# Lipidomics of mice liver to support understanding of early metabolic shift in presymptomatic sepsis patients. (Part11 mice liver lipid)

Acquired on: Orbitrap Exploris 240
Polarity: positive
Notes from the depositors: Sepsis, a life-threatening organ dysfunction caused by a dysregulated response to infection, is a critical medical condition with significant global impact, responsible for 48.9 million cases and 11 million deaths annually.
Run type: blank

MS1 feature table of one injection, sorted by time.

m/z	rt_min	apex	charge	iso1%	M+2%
1113.024	13.48	1.7e5	-	-	-
1090.610	13.48	1.7e5	-	-	-
800.743	13.48	1.7e5	-	-	-
808.462	13.48	1.5e5	-	-	-
1113.826	13.48	1.5e5	-	-	-
931.360	13.48	1.5e5	-	-	-
921.686	13.48	1.4e5	-	-	-
791.878	13.48	1.2e5	-	-	-
1401.784	13.48	1.2e5	-	-	-
979.765	13.48	1.1e5	-	-	-
930.524	13.48	9.8e4	3	178	-
1416.043	13.48	9.8e4	2	120	-
797.584	13.48	8.7e4	-	-	-
808.891	13.49	2.0e5	-	-	-
1148.050	13.49	1.9e5	-	-	-
931.026	13.49	1.9e5	-	-	-
1147.848	13.49	1.7e5	-	-	-
1125.436	13.49	1.6e5	-	-	-
783.873	13.49	1.5e5	-	-	-
1401.534	13.49	1.2e5	-	-	-
950.041	13.49	1.1e5	-	-	-
419.316	13.49	1.1e5	-	-	-
960.382	13.49	1.1e5	-	-	-
1020.844	13.49	9.1e4	1	65	-
714.587	13.49	8.6e4	-	-	-
686.505	13.49	7.5e4	-	-	-
970.739	13.49	7.0e4	-	-	-
1159.656	13.50	1.9e5	-	-	-
1171.666	13.50	1.9e5	-	-	-
960.048	13.50	1.8e5	-	-	-
1136.841	13.50	1.8e5	-	-	-
808.750	13.50	1.7e5	-	-	-
817.184	13.50	1.7e5	-	-	-
577.538	13.50	1.5e5	-	-	-
1137.043	13.50	1.4e5	-	-	-
1148.651	13.50	1.3e5	-	-	-
969.220	13.50	1.3e5	2	151	-
709.909	13.50	1.3e5	-	-	-
744.452	13.50	1.1e5	-	-	-
1445.065	13.50	1.1e5	-	-	-
